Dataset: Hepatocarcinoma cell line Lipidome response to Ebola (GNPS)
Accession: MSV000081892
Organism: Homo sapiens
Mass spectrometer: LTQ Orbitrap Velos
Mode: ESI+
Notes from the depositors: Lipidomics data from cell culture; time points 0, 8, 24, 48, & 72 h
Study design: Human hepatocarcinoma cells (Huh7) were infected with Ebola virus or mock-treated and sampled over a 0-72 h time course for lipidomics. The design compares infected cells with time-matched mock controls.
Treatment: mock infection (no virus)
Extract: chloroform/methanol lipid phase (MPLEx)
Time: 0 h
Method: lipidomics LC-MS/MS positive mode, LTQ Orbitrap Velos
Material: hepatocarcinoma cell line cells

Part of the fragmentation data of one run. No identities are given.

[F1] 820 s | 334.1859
95.074 8
101.080 35
111.144 7
113.121 15
131.143 14
137.087 17
139.158 4
141.167 15
149.145 21
153.135 5
157.130 18
164.215 6
167.137 14
169.148 33
171.142 18
204.155 14
205.189 8
211.176 4
215.193 7
222.241 6
225.097 7
234.209 4
240.293 4
246.186 4
271.213 4
273.127 5
274.235 13
276.135 9
289.294 8
290.188 8
292.232 9
299.138 20
305.249 4
306.269 4
316.261 72
317.233 100

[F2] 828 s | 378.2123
83.097 9
84.956 17
97.036 53
99.068 50
101.126 21
111.101 32
113.057 51
115.130 44
123.088 31
129.106 13
139.105 22
141.135 38
142.102 8
155.151 16
157.098 51
159.191 12
185.138 12
189.127 8
191.173 14
222.199 15
230.912 18
234.159 8
248.215 60
261.198 19
271.274 12
280.276 8
289.274 10
315.319 8
318.124 25
335.775 9
342.348 24
343.216 22
359.664 34
360.289 100
361.220 84
363.279 8

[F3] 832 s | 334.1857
70.972 6
79.073 6
93.110 4
97.114 16
101.097 37
109.130 21
111.129 21
113.059 19
115.095 21
127.115 5
131.041 19
139.122 8
141.145 6
149.171 10
153.108 7
155.096 10
157.090 11
161.093 4
163.096 6
164.175 6
167.152 7
169.126 41
171.027 32
186.929 6
204.101 7
208.174 5
215.145 5
236.941 5
271.260 5
274.103 18
288.303 4
298.205 14
299.201 32
306.196 7
316.267 52
317.220 100

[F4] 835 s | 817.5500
219.082 42
369.128 15
383.237 14
415.374 18
433.317 34
457.315 22
487.374 14
497.335 15
501.317 19
505.271 32
535.441 18
545.417 16
547.267 14
557.402 32
573.447 25
587.459 21
615.316 14
629.458 24
673.430 17
675.554 14
687.557 64
697.496 14
713.561 20
719.491 19
723.482 22
729.599 22
743.610 26
744.556 23
755.827 21
757.719 45
759.470 18
761.563 29
773.333 18
781.779 24
799.739 100
800.809 44

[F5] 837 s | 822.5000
270.253 3
325.125 7
368.161 25
370.301 2
382.161 10
386.148 17
548.352 3
586.353 100
588.354 5
601.381 3
604.362 45
765.519 5
766.522 37

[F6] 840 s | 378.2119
83.101 7
93.111 5
95.120 11
99.130 31
112.070 5
113.124 35
115.149 55
123.142 39
124.128 9
131.055 6
137.119 8
139.100 9
142.135 5
151.134 8
157.129 27
169.040 8
171.170 9
199.010 5
215.087 5
220.278 6
231.048 9
247.036 4
248.231 44
264.181 5
290.362 9
293.125 5
294.986 12
315.197 7
318.272 4
319.260 8
320.157 6
332.314 6
336.378 9
343.305 28
360.309 100
361.281 57

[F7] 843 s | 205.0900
85.089 5
107.096 6
109.102 7
121.109 2
123.109 7
135.126 9
147.164 5
149.126 100
163.980 5
187.139 37

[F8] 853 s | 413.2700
123.148 5
151.179 3
169.185 3
170.995 7
181.125 3
189.058 4
209.125 7
211.153 4
223.101 11
225.129 4
237.222 3
253.185 7
255.125 3
267.032 5
269.108 4
281.162 6
283.144 12
295.233 3
299.300 3
301.134 100
302.135 3
307.054 4
313.137 6
324.249 3
325.230 11
339.230 8
352.343 4
353.143 11
355.253 5
367.295 9
369.254 4
376.440 4
377.229 8
394.270 7
395.247 53
396.363 7

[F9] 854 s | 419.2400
99.138 4
113.133 6
123.052 6
127.084 67
137.068 3
148.989 23
191.220 3
213.217 4
229.240 3
235.299 3
247.236 4
249.232 3
261.232 17
275.120 100
279.241 3
281.293 3
289.288 11
293.183 23
305.200 5
307.216 5
319.196 5
331.329 7
345.247 5
355.360 3
357.317 6
359.335 14
361.294 7
363.198 20
373.385 5
375.286 5
377.286 3
383.341 12
384.314 5
400.239 4
401.316 77
402.311 22

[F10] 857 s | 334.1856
97.101 33
101.064 28
109.149 16
110.105 4
111.104 9
113.128 34
115.136 20
123.076 15
135.042 8
139.118 10
143.184 6
149.132 15
155.149 9
167.123 24
169.142 34
171.116 33
197.147 5
204.201 8
218.107 9
225.131 6
227.232 6
235.269 5
241.151 4
249.266 5
251.025 6
257.083 21
259.145 6
271.154 12
273.303 12
274.183 8
292.346 7
298.311 11
299.275 20
306.311 9
316.241 55
317.242 100

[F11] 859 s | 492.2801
99.118 7
111.048 16
113.087 16
115.076 9
123.061 17
127.132 5
131.108 12
137.132 7
139.174 8
141.162 8
157.088 15
211.232 5
225.265 6
231.223 7
248.213 9
287.207 6
295.297 6
304.260 5
321.243 6
345.268 5
362.336 59
364.318 8
403.241 11
415.222 8
425.378 8
432.335 26
433.348 11
434.363 13
446.505 7
447.461 15
456.701 11
457.370 24
473.465 46
474.460 100
475.325 48
483.969 6

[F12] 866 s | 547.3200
139.011 4
209.121 5
210.141 20
219.253 8
227.168 6
229.029 4
237.221 19
287.074 4
293.245 5
301.181 4
311.221 59
313.357 10
321.247 4
341.220 4
403.301 4
405.315 4
417.231 26
433.364 4
447.273 6
449.121 4
453.423 5
459.452 5
471.319 6
473.304 7
485.380 4
487.252 18
488.210 4
489.207 21
490.355 9
491.335 7
503.264 9
511.276 10
512.451 11
528.653 12
529.383 100
530.385 64

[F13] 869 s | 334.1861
97.073 36
101.131 35
111.148 15
121.102 5
123.165 7
131.089 7
139.130 15
141.131 6
149.026 6
157.129 11
163.182 7
167.105 15
169.191 25
171.205 17
174.183 5
181.145 11
187.034 5
193.123 5
195.088 9
201.096 5
203.246 6
210.089 5
216.061 6
220.264 7
230.163 4
260.274 7
271.325 12
274.308 20
283.174 7
290.157 11
292.362 11
299.286 14
300.233 5
306.271 6
316.252 75
317.256 100

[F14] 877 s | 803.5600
137.960 5
145.042 6
184.073 9
211.202 5
219.175 100
220.178 69
221.180 11
222.165 4
255.174 4
265.076 6
273.080 5
305.175 5
306.111 5
362.411 6
437.673 5
450.314 6
522.768 5
716.431 12
773.584 6

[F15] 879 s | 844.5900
239.057 19
266.044 14
309.241 15
327.173 21
381.289 17
391.287 19
454.294 15
484.435 30
485.444 20
498.306 15
520.699 43
539.485 19
554.293 17
575.453 14
600.477 23
613.401 20
625.390 18
626.575 15
649.507 14
664.770 32
699.488 14
713.723 36
714.551 33
724.680 55
726.407 22
756.619 48
777.863 15
781.553 16
782.614 16
784.611 40
785.650 100
786.593 52
808.297 26
809.496 32
826.118 67
826.959 81

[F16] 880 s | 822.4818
300.209 5
386.193 8
518.350 8
549.590 6
551.501 3
577.937 2
604.372 100
637.583 3
692.432 5
735.536 3
761.429 3
762.652 8
763.787 6
764.701 3
766.676 9
786.437 2
803.792 4
804.749 6

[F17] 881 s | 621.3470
161.072 5
173.063 3
225.054 16
229.081 11
239.102 17
241.228 5
271.197 7
275.129 2
279.108 3
281.133 5
295.243 3
335.193 10
337.233 14
351.264 4
415.223 100
433.166 4
453.146 2
491.334 2
509.233 23
561.409 3
563.382 2
565.312 72
603.476 4

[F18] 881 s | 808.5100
152.007 20
219.175 12
220.178 6
241.157 12
242.161 6
370.175 50
371.178 35
372.181 4
588.343 17
589.346 41
590.349 8
807.003 2
808.517 100

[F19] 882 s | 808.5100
241.220 7
242.203 4
370.209 43
371.176 32
372.202 4
588.477 43
589.392 100
590.329 19

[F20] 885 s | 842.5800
179.054 30
253.176 23
269.283 76
295.173 52
377.302 29
425.379 25
454.231 59
455.534 27
461.226 31
480.363 22
482.327 59
485.532 30
494.168 61
496.298 59
512.436 28
515.491 54
522.200 31
553.559 27
562.345 40
565.403 49
597.557 62
610.525 28
630.616 50
643.492 30
656.508 78
658.115 55
697.480 34
702.701 58
712.678 99
757.554 73
766.192 55
779.484 32
782.622 100
784.691 45
806.621 50
824.714 42

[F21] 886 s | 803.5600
118.966 3
187.209 4
219.175 100
220.178 77
221.181 17
318.341 4
425.824 4
431.701 3
454.208 5
492.772 4
494.759 3
520.573 4
716.426 4
795.001 4

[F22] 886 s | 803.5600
203.157 6
204.206 4
219.204 100
220.199 83
221.149 18
505.161 2
561.393 3
562.408 2
728.650 2
729.621 4
730.532 11
784.394 2
785.447 14
786.524 56

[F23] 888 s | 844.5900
220.248 19
222.043 25
254.187 21
367.188 24
398.329 28
401.352 19
439.270 21
455.170 30
482.971 23
507.426 24
623.617 30
640.426 22
642.769 28
645.646 28
654.460 24
655.568 20
671.722 25
712.347 21
714.531 77
723.429 27
727.668 19
743.526 37
756.221 38
759.433 21
768.483 21
770.747 20
781.612 25
784.526 56
787.296 25
788.596 45
800.518 21
809.641 44
826.156 43
826.859 100
827.779 34
835.892 39

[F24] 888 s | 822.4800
386.237 10
457.403 4
463.287 3
517.744 3
518.508 3
520.524 3
523.491 4
547.990 3
549.489 3
550.662 6
551.595 4
566.352 5
575.596 3
577.648 8
604.495 100
632.527 4
634.431 3
636.317 4
637.805 4
688.668 3
691.583 3
692.572 11
702.592 8
708.492 3
735.667 7
737.395 4
748.746 3
756.530 3
761.683 6
762.578 10
763.684 16
766.671 8
786.356 3
787.234 3
790.602 3
804.633 20

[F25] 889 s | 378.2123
85.112 5
87.104 7
97.042 35
99.018 47
101.107 21
109.140 15
111.143 24
113.028 26
115.097 32
117.078 5
121.165 7
123.043 20
125.147 8
127.151 8
131.118 4
137.056 9
139.088 11
141.105 27
142.118 13
155.049 10
157.067 47
191.886 6
206.201 9
248.214 26
261.262 4
290.293 9
297.194 7
316.323 6
318.211 14
318.987 5
332.034 9
334.276 5
342.315 10
343.330 18
360.185 100
361.258 61

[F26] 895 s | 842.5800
453.505 22
463.514 23
464.338 24
480.313 18
511.009 19
610.534 29
613.482 25
618.807 25
642.171 23
652.605 24
653.477 16
654.641 20
657.573 18
662.559 17
668.534 22
710.655 23
712.473 66
721.460 17
724.647 27
756.596 16
757.639 20
761.299 20
768.581 38
779.342 33
779.946 17
782.577 57
783.591 22
784.713 54
796.739 18
798.972 17
806.445 23
807.498 20
810.675 19
823.907 32
824.797 100
825.705 64

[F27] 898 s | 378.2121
83.110 8
95.134 19
97.126 59
99.073 89
109.070 12
115.156 56
123.137 50
131.078 10
135.174 11
138.150 8
139.097 17
141.079 45
142.146 16
155.060 10
157.115 21
195.200 7
227.264 10
231.068 7
237.286 6
248.114 74
268.074 6
276.191 7
290.244 15
292.236 9
306.081 6
316.198 16
318.151 14
320.121 21
331.351 7
333.413 14
342.277 15
343.224 25
350.378 9
359.338 13
360.350 100
361.281 77

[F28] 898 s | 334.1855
95.076 9
97.114 29
99.075 23
101.109 36
109.107 21
111.128 9
113.102 25
115.141 31
124.022 10
131.128 9
139.108 14
141.158 10
145.136 14
149.052 15
157.186 19
163.128 10
165.186 14
167.182 22
171.196 40
187.180 7
189.140 7
195.181 7
204.117 9
205.083 9
205.968 7
235.190 6
241.199 10
243.069 14
274.268 10
276.304 8
292.170 7
298.255 14
299.187 24
315.309 8
316.204 94
317.207 100

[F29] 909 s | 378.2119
79.111 6
99.037 60
111.103 26
113.121 32
115.084 61
124.128 13
125.149 14
131.077 9
137.155 14
141.188 44
157.189 31
159.109 17
165.115 7
179.181 11
199.131 6
221.149 7
231.131 16
248.268 21
261.149 6
268.236 7
290.336 6
303.167 7
304.135 7
313.183 6
315.286 8
318.261 17
319.287 7
320.050 11
332.312 8
336.300 11
342.351 15
343.264 14
359.434 26
360.314 100
361.201 91
369.755 7

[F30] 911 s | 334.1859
95.069 5
99.113 13
101.124 31
113.117 17
123.130 14
127.153 9
137.125 5
143.048 4
149.117 18
153.041 5
155.183 10
157.201 19
161.189 6
163.164 4
167.147 19
169.118 25
171.208 19
176.145 4
180.215 6
187.218 4
204.196 12
213.163 10
217.048 5
227.271 7
243.126 5
256.215 5
257.225 6
274.292 10
283.185 5
287.280 5
298.251 5
299.301 8
316.296 62
317.162 100
319.253 10
320.213 8
